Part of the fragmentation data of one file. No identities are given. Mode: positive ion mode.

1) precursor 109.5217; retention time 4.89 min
x:77.9994 | relInt:100; x:87.0045 | relInt:70; x:77.0018 | relInt:6; x:86.0070 | relInt:5

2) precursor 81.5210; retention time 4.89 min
x:79.0550 | relInt:100; x:53.0394 | relInt:23; x:54.0344 | relInt:19; x:65.0390 | relInt:4; x:66.0472 | relInt:4; x:56.9656 | relInt:4; x:54.0424 | relInt:3

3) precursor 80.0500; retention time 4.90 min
x:80.0497 | relInt:100; x:53.0394 | relInt:1

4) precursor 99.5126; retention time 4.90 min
x:80.9740 | relInt:100; x:81.0703 | relInt:98; x:72.0446 | relInt:70

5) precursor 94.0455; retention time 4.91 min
x:71.0300 | relInt:100; x:62.0246 | relInt:57; x:67.0548 | relInt:12; x:82.0142 | relInt:5; x:72.0279 | relInt:5; x:63.0234 | relInt:3

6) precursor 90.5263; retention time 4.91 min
x:72.0814 | relInt:100; x:72.0453 | relInt:35; x:73.0481 | relInt:19; x:70.0659 | relInt:5; x:65.0391 | relInt:5; x:73.0844 | relInt:3

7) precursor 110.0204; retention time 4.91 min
x:77.9995 | relInt:100; x:87.0047 | relInt:71; x:88.0046 | relInt:22; x:78.9993 | relInt:10; x:68.9938 | relInt:3; x:77.0020 | relInt:3

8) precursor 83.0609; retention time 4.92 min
x:83.0607 | relInt:100; x:55.0548 | relInt:51; x:56.0500 | relInt:33

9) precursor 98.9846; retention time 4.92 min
x:98.9851 | relInt:100; x:56.9656 | relInt:1; x:80.9741 | relInt:1; x:81.0704 | relInt:1; x:71.0500 | relInt:1

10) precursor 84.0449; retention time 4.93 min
x:84.0453 | relInt:100; x:56.0500 | relInt:19; x:55.0548 | relInt:7

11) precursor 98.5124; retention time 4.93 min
x:56.9655 | relInt:100; x:81.0704 | relInt:45; x:80.9741 | relInt:45

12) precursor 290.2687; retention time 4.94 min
x:290.2680 | relInt:100; x:228.2329 | relInt:81; x:88.0765 | relInt:24; x:102.0918 | relInt:15; x:70.0658 | relInt:10; x:272.2578 | relInt:6; x:57.0706 | relInt:6; x:229.2355 | relInt:4

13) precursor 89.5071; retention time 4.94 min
x:72.0452 | relInt:100; x:72.0813 | relInt:17

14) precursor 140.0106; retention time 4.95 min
x:116.9720 | relInt:100; x:98.9840 | relInt:27; x:98.9618 | relInt:17; x:57.9355 | relInt:15; x:98.9756 | relInt:10; x:56.9655 | relInt:9; x:74.0968 | relInt:7; x:69.0341 | relInt:5; x:97.0650 | relInt:3

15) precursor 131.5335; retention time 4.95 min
x:86.0967 | relInt:100; x:88.0043 | relInt:67; x:85.0481 | relInt:18; x:78.9996 | relInt:16; x:115.9635 | relInt:14; x:91.0551 | relInt:10; x:90.0560 | relInt:9; x:97.0107 | relInt:9; x:89.0029 | relInt:9; x:84.0453 | relInt:8; x:69.0710 | relInt:6; x:111.0203 | relInt:5; x:79.9975 | relInt:5; x:87.0447 | relInt:4

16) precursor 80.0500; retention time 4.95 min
x:80.0497 | relInt:100; x:53.0394 | relInt:1

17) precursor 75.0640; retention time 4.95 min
x:74.0604 | relInt:100; x:75.0639 | relInt:8; x:74.0966 | relInt:1

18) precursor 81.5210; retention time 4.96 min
x:79.0550 | relInt:100; x:53.0394 | relInt:21; x:54.0344 | relInt:17; x:65.0390 | relInt:5; x:56.9651 | relInt:3; x:66.0472 | relInt:3

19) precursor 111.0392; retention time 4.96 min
x:88.0046 | relInt:100; x:77.9994 | relInt:53; x:87.0046 | relInt:37; x:78.9991 | relInt:33; x:89.0021 | relInt:14; x:97.0098 | relInt:6; x:79.9973 | relInt:5

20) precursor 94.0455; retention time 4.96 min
x:71.0294 | relInt:100; x:62.0246 | relInt:53; x:67.0549 | relInt:11; x:72.0282 | relInt:6; x:82.0142 | relInt:5; x:63.0234 | relInt:4

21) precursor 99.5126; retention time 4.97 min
x:80.9741 | relInt:100; x:81.0705 | relInt:82; x:72.0452 | relInt:69

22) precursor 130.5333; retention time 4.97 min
x:84.0452 | relInt:100; x:88.0045 | relInt:7; x:85.0483 | relInt:4

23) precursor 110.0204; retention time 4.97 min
x:77.9994 | relInt:100; x:87.0046 | relInt:71; x:88.0046 | relInt:19; x:78.9992 | relInt:7

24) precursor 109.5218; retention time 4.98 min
x:77.9994 | relInt:100; x:87.0046 | relInt:73; x:77.0019 | relInt:6; x:86.0070 | relInt:5

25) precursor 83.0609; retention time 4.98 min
x:83.0609 | relInt:100; x:55.0548 | relInt:46; x:56.0500 | relInt:38

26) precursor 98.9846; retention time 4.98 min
x:98.9840 | relInt:100; x:56.9656 | relInt:1; x:81.0704 | relInt:1; x:80.9741 | relInt:1; x:70.0657 | relInt:1; x:71.0493 | relInt:1

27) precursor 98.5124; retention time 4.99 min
x:56.9656 | relInt:100; x:81.0704 | relInt:47; x:80.9741 | relInt:42; x:71.0493 | relInt:34; x:70.0657 | relInt:31

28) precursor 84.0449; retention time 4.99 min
x:84.0453 | relInt:100; x:56.0499 | relInt:22; x:55.0548 | relInt:8

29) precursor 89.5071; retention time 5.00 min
x:72.0452 | relInt:100; x:72.0814 | relInt:18; x:73.0482 | relInt:3

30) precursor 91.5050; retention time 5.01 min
x:65.0390 | relInt:100; x:73.0845 | relInt:56; x:74.0489 | relInt:10; x:73.0783 | relInt:9; x:73.0482 | relInt:9; x:53.0776 | relInt:8; x:78.1038 | relInt:8

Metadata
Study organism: Rattus norvegicus
Mass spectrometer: Thermo Q Exactive HF-X Orbitrap
Method: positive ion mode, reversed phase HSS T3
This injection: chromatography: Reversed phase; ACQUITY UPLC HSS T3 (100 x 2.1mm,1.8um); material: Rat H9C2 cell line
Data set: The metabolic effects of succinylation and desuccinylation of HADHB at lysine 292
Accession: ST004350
